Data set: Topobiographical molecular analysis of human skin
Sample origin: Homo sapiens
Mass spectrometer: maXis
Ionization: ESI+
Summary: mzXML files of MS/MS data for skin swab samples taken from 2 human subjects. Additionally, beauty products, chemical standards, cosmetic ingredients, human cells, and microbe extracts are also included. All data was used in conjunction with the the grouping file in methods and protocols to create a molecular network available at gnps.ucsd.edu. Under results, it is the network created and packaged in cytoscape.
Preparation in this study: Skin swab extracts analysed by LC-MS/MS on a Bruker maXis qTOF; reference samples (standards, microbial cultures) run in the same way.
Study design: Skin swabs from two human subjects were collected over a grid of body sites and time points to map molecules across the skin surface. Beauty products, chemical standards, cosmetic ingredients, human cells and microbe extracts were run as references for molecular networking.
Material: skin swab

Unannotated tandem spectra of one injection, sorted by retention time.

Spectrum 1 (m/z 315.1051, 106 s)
[105.0314 (230) | 106.0378 (50) | 123.0394 (26) | 136.0792 (30) | 145.9487 (28) | 147.0315 (24) | 148.9179 (36) | 148.9664 (25) | 149.0584 (999) | 150.0601 (81) | 151.0649 (47) | 177.0893 (415) | 178.0902 (82) | 183.0201 (28) | 183.0712 (38) | 277.0666 (25) | 294.9007 (28) | 297.1310 (25) | 313.1590 (33) | 313.2620 (23)]

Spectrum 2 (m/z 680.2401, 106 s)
[146.9785 (28) | 243.1021 (56) | 276.7490 (34) | 305.8891 (27) | 321.1093 (27) | 337.1023 (467) | 338.1033 (114) | 338.1818 (29) | 339.1062 (38) | 352.8749 (27) | 365.1333 (999) | 365.7025 (24) | 366.1382 (302) | 367.1370 (48) | 368.6758 (23) | 428.1013 (24) | 487.1767 (28) | 495.1607 (24) | 495.2492 (30) | 519.2845 (25) | 526.5359 (37) | 623.2534 (27)]

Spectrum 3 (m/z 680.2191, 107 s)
[116.9850 (27) | 133.0281 (37) | 179.9987 (26) | 243.0514 (27) | 285.0659 (31) | 297.8614 (42) | 317.1385 (26) | 337.1013 (684) | 337.6920 (26) | 338.1044 (79) | 338.1526 (30) | 339.1065 (29) | 350.9951 (29) | 363.1671 (30) | 365.1334 (999) | 365.2311 (27) | 366.1341 (319) | 367.1385 (29) | 439.0218 (26) | 445.0745 (26) | 496.9895 (29) | 525.0634 (29) | 567.9781 (27) | 568.8787 (31) | 637.5347 (29) | 651.5666 (33) | 677.2090 (29) | 677.3435 (26)]

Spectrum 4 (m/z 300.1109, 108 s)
[105.0313 (132) | 109.0975 (43) | 123.0417 (80) | 125.1323 (43) | 169.0864 (43) | 177.0877 (999) | 178.0916 (130) | 181.1262 (50) | 193.1514 (41) | 217.1115 (50) | 236.0480 (41) | 239.2309 (217) | 240.2424 (39) | 243.0669 (46) | 247.1257 (41) | 257.2439 (141) | 258.1314 (46) | 258.2463 (117) | 269.0670 (41) | 272.9092 (46) | 275.0582 (59) | 275.2552 (91) | 280.2327 (43) | 281.2554 (48) | 283.0605 (56) | 285.0309 (37) | 285.2715 (80) | 287.0811 (30)]

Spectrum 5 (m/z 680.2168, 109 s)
[217.0822 (21) | 285.0357 (23) | 301.0887 (26) | 301.9552 (23) | 308.8763 (21) | 324.8969 (24) | 330.3705 (24) | 331.0574 (26) | 337.1021 (509) | 338.1058 (103) | 365.0679 (21) | 365.1321 (999) | 365.1920 (43) | 365.2540 (26) | 366.1371 (175) | 367.1355 (44) | 385.2796 (22) | 385.9980 (21) | 392.0880 (26) | 394.1062 (27) | 401.0913 (21) | 557.9589 (27) | 558.0293 (27) | 585.5295 (23) | 651.5718 (21)]

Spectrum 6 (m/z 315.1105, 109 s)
[105.0317 (501) | 106.0334 (53) | 107.0308 (53) | 120.9774 (43) | 121.0649 (53) | 123.0471 (43) | 124.0427 (51) | 149.0582 (999) | 150.0609 (92) | 160.9854 (45) | 177.0887 (401) | 190.9939 (41) | 196.9610 (41) | 220.0273 (53) | 249.0296 (43) | 263.1610 (55) | 267.0520 (45) | 312.6686 (43) | 313.1541 (73) | 313.2717 (49)]

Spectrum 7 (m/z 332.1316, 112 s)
[105.0317 (228) | 106.0336 (31) | 107.0740 (54) | 127.0357 (39) | 131.9824 (41) | 133.0259 (52) | 137.0924 (39) | 146.0497 (50) | 149.0572 (999) | 150.0612 (165) | 151.0602 (39) | 166.0497 (50) | 186.1156 (41) | 257.2411 (41) | 295.0887 (41) | 295.1923 (37) | 298.9881 (39) | 306.2232 (37) | 311.1519 (48) | 312.2049 (37)]

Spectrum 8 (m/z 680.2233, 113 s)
[106.0396 (32) | 183.0821 (24) | 193.0492 (25) | 197.0141 (26) | 198.9864 (31) | 213.8371 (27) | 223.0605 (27) | 225.0545 (25) | 267.1399 (25) | 301.8240 (35) | 325.1300 (28) | 337.1024 (454) | 338.1080 (139) | 339.1084 (21) | 365.1325 (999) | 366.1373 (281) | 367.1395 (31) | 451.9886 (30) | 571.1765 (24) | 599.0679 (24) | 621.3889 (31) | 631.0607 (26) | 655.8216 (25)]

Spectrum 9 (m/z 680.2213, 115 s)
[106.0355 (40) | 120.9905 (33) | 177.0898 (47) | 178.9946 (38) | 188.0408 (35) | 220.0922 (41) | 245.0454 (38) | 249.0107 (36) | 295.1979 (41) | 321.1307 (35) | 323.0682 (33) | 336.9983 (41) | 337.1022 (698) | 337.6653 (29) | 338.0722 (38) | 338.1039 (99) | 338.1636 (40) | 339.1075 (85) | 349.0387 (33) | 362.9702 (38) | 364.8248 (38) | 365.1328 (999) | 366.1360 (389) | 367.1410 (59) | 381.1230 (36) | 406.9538 (40) | 440.1201 (29) | 480.9871 (35) | 494.1570 (41) | 522.5517 (38) | 544.9796 (35) | 579.1102 (41) | 602.0739 (41) | 608.1334 (40) | 655.1546 (40)]

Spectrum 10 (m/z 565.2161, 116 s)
[139.0312 (62) | 223.0822 (59) | 225.1109 (167) | 227.0123 (72) | 251.1298 (62) | 256.9669 (72) | 265.1030 (62) | 337.1006 (69) | 365.1336 (999) | 366.1343 (246) | 367.1328 (46) | 368.1667 (62) | 413.0851 (62) | 421.0064 (62) | 433.2052 (65) | 437.0871 (75) | 439.6554 (82) | 454.1086 (72) | 460.0765 (65) | 472.0815 (82) | 480.4729 (62) | 497.2867 (62) | 507.4914 (69) | 545.3790 (75) | 546.5217 (62) | 548.6852 (154)]

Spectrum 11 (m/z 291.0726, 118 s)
[91.0515 (27) | 97.0268 (21) | 105.0324 (53) | 111.0438 (41) | 115.0519 (28) | 119.0477 (48) | 123.0421 (390) | 124.0450 (53) | 139.0372 (999) | 140.0405 (116) | 147.0429 (143) | 152.0386 (20) | 153.0536 (30) | 161.0540 (21) | 163.0369 (28) | 163.0694 (23) | 165.0525 (205) | 166.0549 (73) | 169.0472 (31) | 179.0681 (37) | 180.0334 (22) | 181.0470 (36) | 201.1070 (37) | 207.0639 (171) | 249.0714 (32) | 251.0782 (25) | 273.0713 (22) | 289.1387 (27)]

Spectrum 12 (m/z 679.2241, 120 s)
[224.9827 (21) | 337.1029 (294) | 338.1028 (61) | 365.1326 (999) | 366.1353 (144) | 367.1392 (33) | 638.5591 (21)]

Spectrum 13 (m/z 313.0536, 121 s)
[105.0309 (591) | 106.0375 (53) | 139.0335 (61) | 149.0578 (999) | 150.0593 (69) | 151.0337 (59) | 170.0650 (61) | 177.0884 (139) | 200.0730 (53) | 216.9767 (56) | 235.0410 (51) | 243.0172 (53) | 243.0513 (59) | 246.8975 (59) | 253.0078 (64) | 265.0058 (51) | 285.8014 (67) | 295.0782 (56) | 310.1914 (51)]

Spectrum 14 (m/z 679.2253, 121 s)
[164.0776 (22) | 184.0301 (24) | 215.0948 (26) | 227.0241 (34) | 270.2617 (25) | 282.0160 (23) | 286.0199 (26) | 291.0824 (24) | 299.0772 (23) | 334.1683 (21) | 337.1010 (554) | 338.1078 (131) | 339.1064 (38) | 365.0107 (22) | 365.1322 (999) | 366.1365 (243) | 367.1437 (41) | 381.2549 (22) | 383.0898 (24) | 386.0838 (24) | 391.0177 (35) | 458.1124 (35) | 472.1374 (24) | 507.6031 (22) | 523.5427 (32) | 583.1119 (21) | 660.5494 (26)]

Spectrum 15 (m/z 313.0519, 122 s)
[95.0202 (51) | 105.0330 (401) | 106.0396 (49) | 116.0536 (58) | 139.0382 (45) | 140.0387 (47) | 149.0580 (999) | 150.0589 (170) | 165.9880 (42) | 167.0630 (47) | 169.0812 (47) | 177.0893 (45) | 180.9174 (58) | 191.0159 (49) | 208.0418 (47) | 243.0296 (51) | 271.0173 (51) | 271.2563 (49) | 280.1826 (42) | 295.1909 (51) | 311.1365 (71)]

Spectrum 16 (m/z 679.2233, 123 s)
[155.1763 (22) | 166.9937 (23) | 238.9926 (24) | 247.0881 (21) | 262.9772 (27) | 283.0554 (21) | 319.0463 (26) | 337.1020 (451) | 338.1053 (73) | 363.2088 (24) | 365.1320 (999) | 366.0486 (21) | 366.1353 (217) | 367.0877 (22) | 367.1372 (37) | 383.0905 (49) | 402.9369 (22) | 407.9972 (21) | 442.0764 (25) | 467.1911 (22) | 485.0813 (23) | 524.1481 (22) | 529.1349 (21) | 532.1806 (25) | 580.2207 (24) | 625.0963 (24)]

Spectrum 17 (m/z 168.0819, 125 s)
[91.0508 (39) | 93.0326 (45) | 94.0344 (43) | 96.0201 (55) | 98.0321 (39) | 100.0443 (43) | 109.0290 (43) | 110.0327 (82) | 111.0031 (80) | 112.0429 (47) | 115.0041 (45) | 117.0877 (150) | 118.0921 (39) | 123.0549 (55) | 123.0747 (39) | 125.0584 (39) | 125.0945 (45) | 126.0289 (74) | 129.0252 (57) | 131.1033 (211) | 132.0554 (49) | 132.1086 (45) | 139.0742 (96) | 141.0525 (156) | 142.0517 (74) | 143.0236 (49) | 143.0480 (49) | 147.0435 (53) | 149.1154 (999) | 150.0921 (45) | 150.1172 (92) | 151.0704 (41) | 152.0715 (51) | 161.0939 (41) | 165.0672 (57) | 166.1426 (41)]

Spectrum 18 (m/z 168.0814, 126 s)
[94.0363 (35) | 95.0454 (35) | 96.9944 (33) | 111.0031 (36) | 112.0433 (43) | 117.0913 (97) | 118.0909 (73) | 121.0474 (50) | 121.0971 (38) | 122.0095 (47) | 124.9900 (45) | 125.0566 (33) | 126.0302 (38) | 126.9537 (35) | 129.0184 (60) | 130.9451 (35) | 131.1030 (240) | 132.1094 (74) | 138.0390 (36) | 139.0265 (45) | 139.0757 (43) | 140.0258 (38) | 141.0550 (54) | 141.0971 (36) | 145.0111 (40) | 146.0231 (36) | 148.0313 (43) | 148.9956 (45) | 149.1152 (999) | 150.1178 (54) | 151.0411 (36) | 151.1155 (57) | 152.0519 (40) | 152.1107 (36) | 159.0790 (41) | 166.0925 (36)]

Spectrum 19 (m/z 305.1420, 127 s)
[94.0407 (178) | 122.0342 (118) | 124.0394 (43) | 127.0376 (45) | 136.0491 (50) | 137.0574 (999) | 138.0606 (227) | 140.0623 (66) | 147.0412 (45) | 149.0587 (43) | 152.0579 (52) | 153.0670 (56) | 155.0328 (52) | 155.0823 (47) | 161.0586 (41) | 168.0511 (41) | 169.0625 (58) | 171.0830 (52) | 181.0654 (54) | 182.9906 (41) | 187.0715 (45) | 204.0125 (45) | 207.1425 (50) | 225.0842 (74) | 241.0799 (74) | 245.1170 (43) | 261.0849 (52) | 263.0804 (58) | 265.0156 (52) | 273.1142 (118) | 280.0763 (45) | 285.1801 (56) | 288.2368 (41) | 290.1132 (41) | 303.0895 (41) | 303.1691 (43)]

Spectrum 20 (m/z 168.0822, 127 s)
[106.0396 (44) | 108.0906 (63) | 112.0431 (49) | 115.0044 (60) | 117.0905 (267) | 122.0359 (44) | 129.0194 (49) | 131.1048 (151) | 132.1125 (46) | 137.1086 (44) | 141.0522 (49) | 143.9763 (46) | 147.0243 (46) | 149.0271 (44) | 149.0563 (51) | 149.1148 (999) | 150.0843 (53) | 150.1186 (181) | 153.0267 (60)]

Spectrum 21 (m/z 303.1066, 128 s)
[94.0401 (57) | 97.0602 (24) | 103.0555 (20) | 109.0602 (20) | 122.0347 (182) | 123.0355 (25) | 134.0345 (22) | 137.0574 (999) | 138.0627 (142) | 141.0674 (30) | 149.0577 (53) | 152.0608 (96) | 153.0677 (42) | 154.0752 (28) | 155.0526 (28) | 169.0607 (70) | 178.0899 (21) | 181.0592 (42) | 197.0545 (20) | 209.0570 (20) | 209.1159 (25) | 213.0878 (38) | 214.0597 (20) | 219.8741 (26) | 225.0896 (52) | 227.1981 (22) | 241.0871 (36) | 242.0885 (23) | 253.0820 (22) | 255.0928 (22) | 256.0149 (22) | 273.1117 (96) | 283.0738 (25) | 285.1068 (21) | 286.2893 (21) | 301.1992 (25)]

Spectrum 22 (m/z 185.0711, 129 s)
[94.8943 (45) | 97.9692 (131) | 103.0374 (55) | 108.0307 (57) | 110.0353 (79) | 113.9621 (55) | 117.9786 (52) | 123.0412 (64) | 123.0804 (48) | 125.0566 (205) | 125.9879 (62) | 128.9508 (45) | 139.0361 (48) | 139.1087 (57) | 140.0459 (60) | 141.9552 (119) | 142.0244 (62) | 147.0774 (48) | 151.0651 (55) | 153.0528 (999) | 154.0583 (393) | 155.0705 (52) | 156.0619 (45) | 156.1339 (64) | 159.9670 (45) | 160.9704 (45) | 161.9076 (50) | 163.9403 (55) | 165.0214 (48) | 165.0890 (45) | 165.9933 (52) | 167.1031 (50) | 169.0426 (48) | 170.0558 (169) | 171.0571 (48) | 183.0980 (124)]

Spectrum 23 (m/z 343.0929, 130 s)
[105.0322 (359) | 106.0343 (101) | 107.0370 (26) | 110.0361 (30) | 117.0712 (32) | 127.0389 (56) | 139.0325 (27) | 163.0736 (999) | 164.0774 (212) | 165.0623 (48) | 165.0908 (27) | 168.0850 (27) | 171.0623 (35) | 171.0958 (26) | 174.9928 (25) | 181.0448 (104) | 184.0692 (24) | 185.0728 (70) | 186.1237 (29) | 194.0257 (29) | 194.1115 (24) | 199.0593 (27) | 205.0704 (52) | 211.0726 (29) | 221.0392 (24) | 249.0580 (25) | 251.0543 (24) | 261.0272 (30) | 261.1557 (25) | 265.0578 (24) | 289.2201 (24) | 309.2086 (27) | 319.0625 (25) | 327.1120 (25) | 341.1537 (31) | 341.2639 (25)]

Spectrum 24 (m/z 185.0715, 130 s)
[95.0114 (67) | 97.0641 (42) | 97.9672 (103) | 105.9332 (54) | 110.0329 (139) | 111.0425 (117) | 113.0577 (48) | 113.9628 (71) | 119.0825 (46) | 124.0826 (42) | 125.0575 (363) | 126.0544 (44) | 131.0885 (52) | 133.0269 (46) | 135.0423 (50) | 139.0373 (71) | 139.0712 (42) | 140.0435 (48) | 141.0887 (87) | 141.9573 (73) | 147.0744 (46) | 153.0526 (999) | 154.0603 (416) | 155.0304 (44) | 155.0663 (71) | 155.0972 (42) | 159.9705 (42) | 166.0907 (42) | 167.0709 (44) | 169.0503 (69) | 171.0536 (50) | 172.0648 (42) | 178.0755 (48) | 183.0702 (48) | 183.0929 (75) | 183.1440 (44)]

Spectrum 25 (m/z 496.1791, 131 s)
[110.0340 (74) | 112.0789 (55) | 115.0386 (63) | 123.0395 (74) | 125.0598 (218) | 126.0682 (55) | 139.0349 (60) | 140.9815 (60) | 153.0022 (66) | 153.0508 (266) | 154.0591 (213) | 167.1095 (71) | 170.0559 (105) | 185.0789 (999) | 186.0809 (181) | 206.0281 (58) | 237.0848 (71) | 251.0866 (84) | 263.0894 (66) | 281.1030 (213) | 299.1463 (71) | 307.0866 (58) | 317.1244 (76) | 329.1342 (66) | 337.0752 (63) | 337.1044 (97) | 347.1254 (134) | 348.0998 (66) | 348.1591 (58) | 357.0818 (60) | 374.1419 (63) | 389.1372 (60) | 416.1174 (60) | 450.0928 (60) | 459.4756 (63) | 494.1728 (74)]

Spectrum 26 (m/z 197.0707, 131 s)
[93.0652 (52) | 97.9928 (43) | 105.0322 (135) | 108.0181 (189) | 116.9593 (45) | 121.0671 (50) | 125.0596 (158) | 132.0394 (47) | 136.0166 (50) | 137.0574 (101) | 138.0437 (43) | 139.0524 (45) | 139.0718 (85) | 149.0976 (45) | 150.0605 (45) | 151.0365 (999) | 151.0717 (40) | 152.0398 (63) | 153.0883 (45) | 154.0343 (54) | 172.9029 (50) | 179.0670 (254) | 180.0725 (38) | 181.0821 (164) | 182.0505 (50) | 195.0794 (43) | 195.1044 (47)]

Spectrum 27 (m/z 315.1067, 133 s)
[91.0584 (31) | 105.0324 (324) | 106.0376 (28) | 109.0643 (28) | 138.0694 (36) | 141.0876 (27) | 149.0580 (999) | 150.0603 (91) | 151.0604 (31) | 161.0550 (47) | 163.1139 (30) | 165.1669 (33) | 172.0960 (27) | 173.0964 (31) | 177.0887 (168) | 178.0928 (72) | 181.0459 (28) | 197.0559 (30) | 212.1706 (33) | 217.1232 (27) | 222.0343 (27) | 227.0811 (28) | 230.9715 (27) | 235.0899 (36) | 244.0536 (27) | 249.0484 (27) | 256.1006 (28) | 261.0560 (34) | 270.0364 (31) | 275.8831 (31) | 275.9789 (31) | 284.1045 (34) | 297.0625 (28) | 312.0607 (33) | 313.1575 (60) | 313.2173 (36)]

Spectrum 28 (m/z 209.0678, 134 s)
[99.0396 (191) | 105.0303 (545) | 106.0341 (381) | 107.0843 (173) | 113.9578 (227) | 118.0455 (182) | 125.0456 (200) | 128.0582 (209) | 135.1138 (218) | 137.0621 (327) | 137.0993 (182) | 140.0435 (182) | 142.0268 (227) | 143.0831 (209) | 147.1212 (191) | 149.0565 (999) | 151.9710 (236) | 152.0568 (227) | 160.9870 (245) | 161.0940 (200) | 169.0626 (263) | 178.0540 (345) | 184.1219 (227) | 187.0742 (200) | 188.0626 (218) | 191.0984 (200) | 191.1396 (191) | 192.1001 (182) | 193.1542 (218) | 194.0497 (245) | 194.1170 (254) | 198.1347 (182) | 199.1406 (282) | 203.1417 (200) | 207.1024 (182) | 207.1339 (218)]

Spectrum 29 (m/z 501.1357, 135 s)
[97.0271 (89) | 122.0755 (78) | 125.0545 (121) | 129.0907 (78) | 153.0541 (164) | 167.0683 (171) | 170.0590 (153) | 170.9946 (118) | 172.0204 (96) | 177.1164 (86) | 178.0092 (82) | 181.0139 (96) | 185.0796 (214) | 185.1025 (82) | 186.0795 (186) | 189.1138 (86) | 198.0340 (82) | 201.0023 (82) | 203.0199 (89) | 209.0787 (164) | 211.0812 (121) | 223.9998 (86) | 224.0266 (82) | 268.0700 (107) | 268.1579 (86) | 280.0165 (136) | 282.0997 (86) | 329.1899 (86) | 349.0982 (107) | 351.0952 (171) | 406.1059 (89) | 432.1241 (82) | 433.1183 (89) | 454.1386 (93) | 498.1462 (999) | 499.1502 (250)]

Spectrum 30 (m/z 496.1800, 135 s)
[110.0306 (55) | 112.0473 (37) | 125.0573 (122) | 126.0592 (44) | 127.0366 (38) | 133.0467 (235) | 139.0351 (69) | 153.0524 (330) | 154.0595 (183) | 167.0694 (56) | 170.0546 (86) | 178.0611 (83) | 182.0559 (60) | 185.0778 (999) | 186.0850 (185) | 194.0582 (75) | 195.0599 (38) | 199.0565 (44) | 209.0771 (240) | 210.0743 (44) | 221.0779 (62) | 227.0897 (227) | 243.0329 (40) | 251.0872 (69) | 263.0867 (46) | 281.0982 (350) | 282.1044 (53) | 299.1101 (180) | 311.1109 (84) | 317.1199 (202) | 318.1215 (53) | 337.1059 (40) | 347.1300 (78) | 435.2850 (40) | 453.1270 (41) | 454.1299 (41)]
